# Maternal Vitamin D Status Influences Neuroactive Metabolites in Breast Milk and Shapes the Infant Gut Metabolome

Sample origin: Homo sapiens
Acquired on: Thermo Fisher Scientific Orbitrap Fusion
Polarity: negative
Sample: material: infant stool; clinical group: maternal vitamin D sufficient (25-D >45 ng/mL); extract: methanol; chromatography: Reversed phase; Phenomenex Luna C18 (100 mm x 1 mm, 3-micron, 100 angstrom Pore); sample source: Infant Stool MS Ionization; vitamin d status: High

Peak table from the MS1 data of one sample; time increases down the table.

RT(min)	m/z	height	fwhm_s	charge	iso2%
0.04	123.9464	8.7e4	4	-	-
0.05	480.7937	7.4e4	4	-	-
0.05	408.7883	5.9e4	4	-	-
0.05	628.7191	4.5e4	3	1	40
0.05	552.7238	3.2e4	3	1	-
0.08	144.0666	6.9e4	3	-	-
0.08	145.0506	4.3e4	6	-	-
0.08	202.0713	1.9e4	7	-	-
0.10	102.9487	8.4e4	2	-	-
0.11	121.0294	4.2e4	4	-	-
0.14	102.9487	8.3e4	4	-	-
0.14	144.0666	7.0e4	2	-	-
0.14	121.0294	4.4e4	2	-	-
0.14	202.0715	1.9e4	5	-	-
0.17	144.0666	7.4e4	6	-	-
0.17	121.0294	4.1e4	2	-	-
0.19	123.9464	6.3e4	9	-	-
0.21	145.0506	4.6e4	6	-	-
0.23	102.9487	8.5e4	3	-	-
0.23	337.8616	3.6e4	6	-	-
0.26	102.9487	7.5e4	5	-	-
0.27	121.0294	4.5e4	4	-	-
0.29	145.9307	6.4e4	2	-	-
0.29	123.9464	5.6e4	2	-	-
0.29	337.8616	3.1e4	5	-	-
0.30	144.0666	7.4e4	9	-	-
0.30	117.0192	7.2e4	4	-	-
0.31	116.9284	1.2e5	4	-	-
0.31	112.9855	4.8e4	9	-	-
0.31	145.0506	4.0e4	4	-	-
0.31	192.9288	3.8e4	4	-	-
0.32	202.0715	2.2e4	8	-	-
0.33	121.0294	4.0e4	5	-	-
0.35	102.9487	7.2e4	3	-	-
0.38	145.0506	4.3e4	3	-	-
0.39	145.9308	7.0e4	8	-	-
0.39	123.9464	4.6e4	2	-	-
0.39	121.0294	4.1e4	4	-	-
0.39	337.8614	2.2e4	4	-	-
0.39	117.0192	6.8e4	5	-	-
0.41	144.0666	7.4e4	4	-	-
0.41	102.9487	6.6e4	2	-	-
0.41	202.0844	2.0e4	18	-	-
0.42	123.9464	5.1e4	2	-	-
0.44	145.0506	4.6e4	4	-	-
0.45	207.9311	7.5e4	4	-	-
0.45	123.9464	4.5e4	15	-	-
0.45	337.8617	2.1e4	5	-	-
0.46	102.9487	6.4e4	3	-	-
0.50	117.0192	7.0e4	8	-	-
0.50	102.9487	6.1e4	5	-	-
0.50	145.0506	4.4e4	5	-	-
0.52	192.9288	3.8e4	7	-	-
0.52	189.9316	2.7e4	23	-	-
0.53	337.8614	2.0e4	3	-	-
0.54	202.0853	1.8e4	5	-	-
0.55	121.0294	4.1e4	9	-	-
0.57	144.0666	7.7e4	3	-	-
0.57	102.9487	5.6e4	3	-	-
0.57	145.0506	4.1e4	5	-	-
0.58	117.0192	6.8e4	3	-	-
0.61	144.0666	7.3e4	3	-	-
0.61	121.0294	4.4e4	6	-	-
0.62	202.0715	2.3e4	4	-	-
0.64	192.9288	3.0e4	3	-	-
0.64	145.9308	9.6e4	15	-	-
0.64	117.0192	6.9e4	6	-	-
0.64	117.9286	3.9e4	20	-	-
0.65	144.0666	7.1e4	2	-	-
0.66	337.8617	1.9e4	8	-	-
0.67	112.9855	5.1e4	28	-	-
0.68	129.0557	9.4e4	76	-	-
0.69	121.0294	4.2e4	2	-	-
0.69	103.0400	2.0e4	27	-	-
0.72	144.0666	7.5e4	5	-	-
0.74	117.0192	7.1e4	5	-	-
0.74	145.0506	4.1e4	6	1	-
0.75	207.9311	1.3e5	10	-	-
0.76	145.9308	1.2e5	5	-	-
0.77	121.0294	4.4e4	4	-	-
0.80	144.0666	7.7e4	3	-	-
0.80	121.0294	4.4e4	2	-	-
0.80	145.0506	4.3e4	6	-	-
0.83	123.9464	4.1e4	50	-	-
0.84	117.9286	5.2e4	10	-	-
0.84	121.0294	4.9e4	5	-	-
0.84	192.9288	3.2e4	4	-	-
0.87	117.9286	5.0e4	3	-	-
0.89	189.9316	2.0e4	40	-	-
0.90	117.0192	6.8e4	5	-	-
0.91	112.9855	4.7e4	13	-	-
0.92	121.0294	4.2e4	2	-	-
0.92	455.7865	2.2e4	62	-	-
0.92	202.0711	1.9e4	8	-	-
0.93	192.9288	2.8e4	2	-	-
0.94	144.0666	6.8e4	4	-	-
0.96	117.0192	7.0e4	6	-	-
0.97	117.9286	5.9e4	5	-	-
0.98	145.0506	4.0e4	6	1	-
0.99	144.0666	7.0e4	5	-	-
1.00	192.9288	2.8e4	5	-	-
1.00	121.0294	4.4e4	7	-	-
1.00	290.8537	2.8e4	70	-	-
1.04	192.9288	2.9e4	6	-	-
1.06	117.9286	7.1e4	9	-	-
1.09	498.7839	7.1e4	61	-	-
1.09	144.0666	6.9e4	5	-	-
1.10	407.7810	1.8e4	50	-	-
1.13	202.0715	2.0e4	3	-	-
1.15	117.9286	6.9e4	5	-	-
1.15	121.0294	4.5e4	7	-	-
1.16	112.9855	4.7e4	7	-	-
1.17	117.0192	6.6e4	9	-	-
1.22	202.0843	1.9e4	13	-	-
1.23	261.8510	7.9e4	42	-	-
1.23	233.9308	7.4e4	55	1	-
1.23	225.8973	2.7e4	34	-	-
1.23	202.0714	2.6e4	10	-	-
1.24	102.9487	2.7e4	22	-	-
1.25	121.0294	4.3e4	4	-	-
1.25	117.9286	6.9e4	9	-	-
1.25	112.9855	4.7e4	11	-	-
1.28	117.0192	6.9e4	9	1	-
1.29	145.0506	4.5e4	4	-	-
1.30	121.0294	4.7e4	5	-	-
1.30	237.9303	2.1e4	52	-	-
1.31	309.8562	5.0e4	47	-	-
1.31	192.9288	3.3e4	10	-	-
1.32	144.0666	7.0e4	6	-	-
1.32	202.0714	2.1e4	5	-	-
1.34	236.9265	2.4e4	49	-	-
1.34	101.9409	1.9e4	54	-	-
1.35	311.8517	1.9e4	54	-	-
1.36	469.7810	4.5e4	46	-	-
1.36	121.0294	4.3e4	2	-	-
1.38	117.0192	6.7e4	3	-	-
1.38	146.9233	2.4e4	7	-	-
1.38	239.9030	1.9e4	48	-	-
1.39	192.9288	3.1e4	11	-	-
1.40	144.0666	7.1e4	7	-	-
1.40	117.9286	7.4e4	12	1	-
1.40	117.0192	6.5e4	6	-	-
1.42	129.0557	9.1e4	15	-	-
1.42	145.0506	3.9e4	3	-	-
1.43	350.8579	3.6e4	42	-	-
1.44	500.7844	3.3e4	31	-	-
1.45	162.8935	2.2e4	62	-	-
1.46	146.9233	2.3e4	3	-	-
1.46	121.0294	4.8e4	7	-	-
1.46	145.0506	3.9e4	3	1	-
1.47	378.7781	2.3e4	27	-	-
1.48	158.9785	6.0e4	2	-	-
1.50	121.0294	4.4e4	26	-	-
1.50	130.9836	3.7e4	2	-	-
1.52	466.8340	4.6e4	7	1	12
1.54	130.9836	1.1e5	2	-	-
1.54	320.8861	2.8e4	11	-	-
1.55	160.9761	1.1e5	3	-	-
1.55	421.8362	2.1e4	8	1	-
1.57	146.9611	3.3e4	4	-	-
1.58	365.8836	5.0e4	11	-	-
1.58	276.9068	2.9e4	11	-	-
1.58	405.8637	2.7e4	9	1	-
1.58	156.9629	8.5e4	4	-	-
1.58	349.9061	2.9e4	10	1	18
1.58	306.9255	2.6e4	12	-	-
1.60	418.8890	4.4e4	9	-	-
1.60	503.8669	3.8e4	8	-	-
1.60	277.9035	3.1e4	11	-	-
1.60	390.8872	2.8e4	9	1	-
1.60	162.9824	2.7e4	9	-	-
1.60	321.9112	2.1e4	10	-	-
1.60	420.8886	1.9e4	9	1	57
1.60	246.8865	1.9e4	11	-	-
1.60	505.8646	1.8e4	7	1	-
1.61	519.8444	2.6e4	7	-	-
1.61	434.8664	1.8e4	9	-	-
1.62	156.9629	1.1e5	3	-	-
1.62	145.0505	3.4e4	2	-	-
1.62	201.9845	2.0e4	10	-	-
1.62	391.8837	2.6e4	8	-	-
1.63	389.8862	1.0e5	9	-	-
1.63	500.9197	6.9e4	6	-	-
1.63	501.9208	4.0e4	5	-	-
1.63	270.9434	3.7e4	8	-	-
1.63	344.8888	3.1e4	7	-	-
1.64	290.9480	1.0e5	11	1	-
1.64	230.9089	7.4e4	11	-	-
1.64	516.8973	6.5e4	6	1	44
1.64	131.9844	3.2e4	13	1	-
1.64	304.9137	3.0e4	9	-	-
1.64	306.9090	2.5e4	5	-	-
1.64	114.9886	2.0e4	13	-	-
1.65	200.9529	5.0e4	10	-	-
1.65	146.9611	4.5e4	10	-	-
1.65	502.9175	3.9e4	6	1	22
1.65	102.9886	3.7e4	12	1	-
1.65	276.9539	2.5e4	9	-	-
1.65	128.9679	2.3e4	11	-	-
1.65	614.8995	1.8e4	6	-	-
